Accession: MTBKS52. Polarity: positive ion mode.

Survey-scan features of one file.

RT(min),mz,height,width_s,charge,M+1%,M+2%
17.28,619.594,6.1e1,5,-,-,-
17.28,664.665,5.6e1,6,-,-,-
17.28,706.694,4.7e1,6,-,-,-
17.28,692.697,4.4e1,3,-,-,-
17.28,539.522,3.6e1,5,-,-,-
17.28,494.464,1.9e1,3,-,-,-
17.28,543.460,1.9e1,3,-,-,-
17.28,616.565,6.3e1,6,-,-,-
17.28,593.579,6.1e1,2,-,-,-
17.28,581.582,4.9e1,4,-,-,-
17.28,672.629,4.6e1,8,-,-,-
17.28,484.387,2.4e1,5,-,-,-
17.28,529.427,2.4e1,6,-,-,-
17.28,661.495,2.2e1,3,-,-,-
17.28,734.575,2.0e1,3,-,-,-
17.29,522.499,5.2e1,5,-,-,-
17.29,844.640,4.6e1,7,-,-,-
17.29,540.541,4.4e1,5,-,-,-
17.29,523.497,3.7e1,12,-,-,-
17.29,959.554,3.2e1,4,-,-,-
17.29,102.093,2.7e1,12,-,-,-
17.29,681.678,2.4e1,3,-,-,-
17.29,355.286,2.0e1,3,-,-,-
17.30,748.537,7.4e1,4,-,-,-
17.30,701.404,7.1e1,7,-,-,-
17.30,577.547,6.0e1,4,-,-,-
17.30,737.549,5.4e1,6,-,-,-
17.30,621.610,5.4e1,4,-,-,-
17.30,617.573,5.1e1,5,-,-,-
17.30,681.470,4.6e1,6,-,-,-
17.30,635.620,4.6e1,3,-,-,-
17.30,597.603,4.2e1,10,-,-,-
17.30,706.512,3.4e1,7,-,-,-
17.30,546.498,3.4e1,2,-,-,-
17.30,532.481,3.0e1,4,-,-,-
17.30,509.470,2.7e1,6,-,-,-
17.30,459.338,2.4e1,3,-,-,-
17.30,619.457,2.3e1,6,-,-,-
17.31,674.643,6.5e1,8,-,-,-
17.31,737.538,5.2e1,5,-,-,-
17.31,1348.885,3.0e1,3,-,-,-
17.31,744.513,2.9e1,4,-,-,-
17.31,112.089,2.1e1,4,-,-,-
17.32,659.632,3.7e1,5,-,-,-
17.32,561.515,3.7e1,4,-,-,-
17.32,445.316,3.5e1,8,-,-,-
17.32,661.635,3.4e1,5,-,-,-
17.32,512.405,1.6e1,3,-,-,-
17.33,748.526,6.6e1,6,-,-,-
17.33,624.618,6.4e1,5,-,-,-
17.33,524.507,4.8e1,3,-,-,-
17.33,728.656,4.3e1,7,-,-,-
17.33,679.646,3.0e1,4,-,-,-
17.33,304.979,2.1e1,4,-,-,-
17.33,744.486,2.0e1,5,-,-,-
17.34,664.673,6.3e1,7,-,-,-
17.34,700.653,4.9e1,5,-,-,-
17.34,565.543,4.9e1,4,-,-,-
17.34,571.481,3.8e1,7,-,-,-
17.34,702.407,3.3e1,3,-,-,-
17.34,158.965,1.7e1,10,-,-,-
17.34,605.579,6.9e1,4,-,-,-
17.34,619.594,5.7e1,3,-,-,-
17.34,586.524,4.1e1,4,-,-,-
17.34,653.671,2.9e1,4,-,-,-
17.34,790.617,2.2e1,4,-,-,-
17.34,758.727,2.1e1,2,-,-,-
17.35,576.539,7.0e1,11,-,-,-
17.35,567.563,4.8e1,11,-,-,-
17.35,494.456,2.9e1,4,-,-,-
17.35,528.425,2.4e1,3,-,-,-
17.36,621.595,5.4e1,7,-,-,-
17.36,575.516,4.4e1,7,-,-,-
17.36,549.517,4.4e1,14,-,-,-
17.36,665.658,3.9e1,7,-,-,-
17.36,146.980,3.3e1,7,-,-,-
17.36,733.526,2.5e1,4,-,-,-
17.37,596.606,6.9e1,12,-,-,-
17.37,576.545,6.8e1,17,-,-,-
17.37,601.532,4.6e1,4,-,-,-
17.37,570.582,3.9e1,5,-,-,-
17.37,714.669,3.7e1,3,-,-,-
17.37,675.643,3.5e1,4,-,-,-
17.37,695.697,2.0e1,7,-,-,-
17.38,627.553,4.0e1,5,-,-,-
17.38,615.561,3.9e1,5,-,-,-
17.38,547.492,3.8e1,7,-,-,-
17.38,687.653,3.1e1,3,-,-,-
17.38,520.491,2.5e1,3,-,-,-
17.38,473.336,1.8e1,5,-,-,-
17.39,648.626,7.9e1,9,-,-,-
17.39,628.562,6.4e1,4,-,-,-
17.39,526.523,4.9e1,9,-,-,-
17.39,357.262,4.3e1,16,-,-,-
17.39,419.307,2.5e1,5,-,-,-
17.39,667.569,2.4e1,4,-,-,-
17.39,479.433,1.6e1,5,-,-,-
17.39,676.667,6.1e1,6,-,-,-
17.39,595.593,5.9e1,13,-,-,-
17.39,613.539,3.9e1,6,-,-,-
17.39,569.571,2.9e1,3,-,-,-
17.39,391.281,2.3e1,7,-,-,-
17.39,541.555,1.7e1,6,-,-,-
17.40,548.511,5.8e1,15,-,-,-
17.40,146.984,4.7e1,11,-,-,-
17.40,713.624,2.1e1,3,-,-,-
17.41,662.643,7.7e1,10,1,43,-
17.41,692.698,6.0e1,6,-,-,-
17.41,581.570,5.6e1,6,-,-,-
17.41,629.552,4.8e1,2,-,-,-
17.41,563.523,4.6e1,8,-,-,-
17.41,718.703,4.4e1,6,1,57,-
17.41,498.491,2.8e1,4,-,-,-
17.41,716.536,2.2e1,5,-,-,-
17.41,527.534,2.0e1,8,-,-,-
17.41,485.376,1.5e1,6,-,-,-
17.42,547.500,4.6e1,8,-,-,-
17.42,522.504,3.6e1,5,-,-,-
17.42,525.505,3.2e1,6,-,-,-
17.42,651.661,3.1e1,3,-,-,-
17.42,669.609,3.0e1,5,-,-,-
17.42,775.569,2.4e1,4,-,-,-
17.43,510.499,3.4e1,5,-,-,-
17.43,559.493,3.0e1,9,-,-,-
17.43,731.688,2.6e1,5,-,-,-
17.43,226.956,2.0e1,5,-,-,-
17.43,699.648,1.9e1,4,-,-,-
17.43,484.391,1.9e1,6,-,-,-
17.43,675.515,1.4e1,6,-,-,-
17.44,582.580,7.7e1,7,-,-,-
17.44,614.543,5.2e1,3,-,-,-
17.44,561.514,4.4e1,6,-,-,-
17.44,401.295,4.4e1,4,-,-,-
17.44,661.635,4.4e1,4,-,-,-
17.44,702.663,4.2e1,4,-,-,-
17.44,670.612,3.6e1,5,-,-,-
17.45,621.596,7.1e1,6,-,-,-
17.45,352.354,5.9e1,4,-,-,-
17.45,565.543,5.2e1,5,-,-,-
17.45,574.529,5.0e1,13,-,-,-
17.45,560.504,4.8e1,5,-,-,-
17.45,587.526,4.7e1,12,-,-,-
17.45,659.598,4.5e1,4,-,-,-
17.45,413.277,3.1e1,7,-,-,-
17.45,558.500,3.0e1,5,-,-,-
17.45,555.553,2.9e1,6,-,-,-
17.45,625.648,2.8e1,6,-,-,-
17.45,669.591,2.8e1,5,-,-,-
17.45,544.487,2.5e1,6,-,-,-
17.45,102.091,2.3e1,8,-,-,-
17.45,541.541,2.2e1,3,-,-,-
17.45,564.539,7.5e1,10,-,-,-
17.45,624.627,6.5e1,3,-,-,-
17.45,534.493,4.7e1,6,-,-,-
17.45,508.477,3.9e1,13,-,-,-
17.45,684.207,3.4e1,5,1,66,-
17.46,593.571,7.5e1,12,-,-,-
17.46,651.647,4.2e1,6,-,-,-
17.46,537.500,3.9e1,6,-,-,-
17.46,535.493,3.8e1,16,-,-,-
17.46,391.285,2.5e1,5,-,-,-
17.46,528.414,2.0e1,6,-,-,-
17.46,422.386,1.6e1,4,-,-,-
17.46,774.768,1.5e1,4,-,-,-
17.47,635.614,5.7e1,5,-,-,-
17.47,540.548,4.8e1,7,-,-,-
17.47,617.571,4.7e1,5,-,-,-
17.47,631.597,4.2e1,4,-,-,-
17.47,647.611,4.2e1,5,-,-,-
17.47,520.482,3.4e1,7,-,-,-
17.47,698.637,3.0e1,4,-,-,-
17.47,652.536,2.0e1,4,-,-,-
17.48,814.493,6.8e1,3,-,-,-
17.48,619.590,6.5e1,10,-,-,-
17.48,562.533,5.8e1,4,-,-,-
17.48,579.557,5.4e1,9,-,-,-
17.48,641.563,5.0e1,7,-,-,-
17.48,385.286,4.0e1,9,-,-,-
17.48,677.660,4.0e1,4,-,-,-
17.48,686.656,3.7e1,3,-,-,-
17.48,217.104,3.7e1,13,-,-,-
17.48,599.522,3.3e1,4,-,-,-
17.48,687.612,2.9e1,4,-,-,-
17.49,660.639,6.2e1,8,-,-,-
17.49,674.651,6.0e1,7,-,-,-
17.49,581.575,5.3e1,8,-,-,-
17.49,718.702,4.6e1,6,-,-,-
17.49,714.677,2.9e1,4,-,-,-
17.50,603.547,5.7e1,8,-,-,-
17.50,510.491,4.1e1,3,-,-,-
17.50,401.281,3.8e1,3,-,-,-
17.50,571.488,3.7e1,4,-,-,-
17.50,673.624,3.1e1,3,-,-,-
17.50,665.675,3.1e1,4,-,-,-
17.50,569.580,3.0e1,4,-,-,-
17.50,102.095,1.7e1,9,-,-,-
17.50,666.668,6.7e1,5,-,-,-
17.50,676.652,6.1e1,3,-,-,-
17.50,601.542,4.4e1,7,-,-,-
17.50,561.506,3.7e1,7,-,-,-
